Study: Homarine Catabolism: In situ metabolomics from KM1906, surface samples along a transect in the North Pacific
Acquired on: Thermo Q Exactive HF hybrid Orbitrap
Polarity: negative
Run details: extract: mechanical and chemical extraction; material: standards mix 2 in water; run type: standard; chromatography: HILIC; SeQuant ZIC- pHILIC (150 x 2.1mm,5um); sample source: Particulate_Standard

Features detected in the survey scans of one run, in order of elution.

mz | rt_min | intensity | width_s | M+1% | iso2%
188.939 | 17.17 | 1.8e5 | 169 | - | -
311.902 | 17.17 | 8.4e4 | 60 | - | -
191.056 | 17.17 | 5.4e4 | 6 | - | -
292.891 | 17.19 | 2.8e5 | 70 | - | -
228.931 | 17.20 | 2.3e5 | 42 | - | -
297.917 | 17.20 | 8.2e4 | 32 | - | -
215.009 | 17.20 | 7.9e4 | 17 | - | -
157.051 | 17.22 | 2.7e5 | 7 | - | -
122.035 | 17.22 | 2.4e5 | 11 | - | -
150.030 | 17.22 | 7.1e4 | 5 | - | -
206.163 | 17.22 | 6.9e4 | 7 | - | -
116.024 | 17.22 | 6.9e4 | 18 | - | -
100.039 | 17.22 | 6.8e4 | 12 | - | -
100.984 | 17.24 | 3.7e5 | 23 | - | -
84.019 | 17.24 | 7.1e4 | 13 | - | -
111.019 | 17.25 | 1.5e5 | 5 | - | -
184.062 | 17.25 | 8.7e4 | 7 | - | -
135.035 | 17.25 | 7.5e4 | 109 | - | -
359.880 | 17.25 | 6.8e4 | 10 | - | -
184.967 | 17.25 | 5.9e4 | 11 | - | -
133.059 | 17.25 | 5.9e4 | 13 | - | -
420.855 | 17.27 | 9.2e4 | 58 | - | -
340.930 | 17.27 | 7.6e4 | 56 | - | -
61.009 | 17.27 | 5.6e4 | 14 | - | -
72.008 | 17.27 | 5.4e4 | 13 | - | -
123.901 | 17.28 | 9.0e4 | 56 | - | -
259.921 | 17.28 | 6.8e4 | 30 | - | -
212.133 | 17.30 | 1.2e5 | 5 | - | -
216.921 | 17.30 | 6.1e4 | 7 | - | -
227.051 | 17.31 | 1.1e5 | 40 | - | -
93.008 | 17.33 | 2.1e5 | 6 | - | -
189.077 | 17.33 | 1.8e5 | 10 | - | -
114.018 | 17.33 | 1.5e5 | 21 | - | -
152.045 | 17.33 | 1.2e5 | 9 | - | -
138.030 | 17.33 | 1.0e5 | 18 | - | -
191.056 | 17.33 | 9.4e4 | 9 | - | -
72.992 | 17.33 | 9.1e4 | 49 | - | -
201.077 | 17.33 | 9.1e4 | 8 | - | -
120.019 | 17.33 | 8.7e4 | 9 | - | -
127.050 | 17.33 | 7.3e4 | 9 | - | -
113.034 | 17.33 | 6.3e4 | 8 | - | -
129.029 | 17.33 | 5.9e4 | 11 | - | -
108.038 | 17.33 | 5.8e4 | 17 | - | -
99.008 | 17.33 | 5.5e4 | 15 | - | -
156.954 | 17.34 | 1.1e5 | 18 | - | -
187.097 | 17.34 | 6.9e4 | 20 | - | -
63.961 | 17.34 | 5.4e4 | 10 | - | -
155.946 | 17.38 | 1.8e5 | 85 | - | -
212.876 | 17.38 | 1.6e5 | 27 | - | -
208.934 | 17.38 | 8.8e4 | 56 | - | -
146.071 | 17.41 | 1.5e5 | 34 | - | -
78.958 | 17.41 | 1.1e5 | 5 | - | -
186.933 | 17.41 | 8.7e4 | 42 | - | -
415.875 | 17.41 | 6.1e4 | 8 | - | -
176.046 | 17.41 | 4.6e4 | 7 | - | -
131.035 | 17.42 | 4.1e5 | 4 | - | -
105.045 | 17.42 | 4.0e5 | 4 | - | -
134.035 | 17.42 | 3.7e5 | 6 | - | -
171.067 | 17.42 | 3.6e5 | 6 | - | -
150.066 | 17.42 | 3.4e5 | 7 | - | -
110.035 | 17.42 | 3.3e5 | 4 | - | -
82.040 | 17.42 | 3.3e5 | 7 | - | -
123.055 | 17.42 | 3.3e5 | 4 | - | -
95.024 | 17.42 | 3.3e5 | 4 | - | -
65.997 | 17.42 | 3.1e5 | 4 | - | -
157.051 | 17.42 | 2.9e5 | 11 | - | -
107.024 | 17.42 | 2.8e5 | 4 | - | -
186.078 | 17.42 | 2.7e5 | 4 | - | -
118.040 | 17.42 | 2.7e5 | 5 | - | -
86.023 | 17.42 | 2.6e5 | 6 | - | -
159.067 | 17.42 | 2.6e5 | 6 | - | -
175.062 | 17.42 | 2.5e5 | 4 | - | -
162.066 | 17.42 | 2.5e5 | 5 | - | -
111.055 | 17.42 | 2.1e5 | 8 | - | -
184.937 | 17.42 | 2.0e5 | 77 | - | -
125.034 | 17.42 | 1.9e5 | 10 | - | -
90.009 | 17.42 | 1.9e5 | 6 | - | -
147.067 | 17.42 | 1.8e5 | 17 | - | -
149.046 | 17.42 | 1.7e5 | 10 | - | -
172.062 | 17.42 | 1.5e5 | 13 | - | -
137.035 | 17.42 | 1.4e5 | 28 | - | -
173.046 | 17.42 | 1.4e5 | 10 | - | -
173.082 | 17.42 | 1.3e5 | 4 | - | -
67.029 | 17.42 | 1.3e5 | 9 | - | -
99.019 | 17.42 | 1.3e5 | 26 | - | -
165.077 | 17.42 | 1.0e5 | 7 | - | -
96.055 | 17.42 | 1.0e5 | 21 | - | -
69.008 | 17.42 | 9.7e4 | 7 | - | -
184.062 | 17.42 | 8.4e4 | 8 | - | -
174.066 | 17.42 | 7.7e4 | 15 | - | -
185.082 | 17.42 | 7.6e4 | 18 | - | -
210.972 | 17.44 | 7.3e4 | 14 | - | -
95.975 | 17.45 | 1.5e5 | 59 | - | -
199.006 | 17.45 | 9.8e4 | 51 | - | -
240.871 | 17.45 | 4.6e4 | 14 | - | -
111.936 | 17.47 | 1.3e5 | 29 | - | -
221.009 | 17.47 | 1.1e5 | 18 | - | -
335.902 | 17.48 | 1.6e5 | 35 | - | -
388.819 | 17.48 | 9.0e4 | 6 | - | -
394.974 | 17.50 | 2.7e5 | 24 | - | -
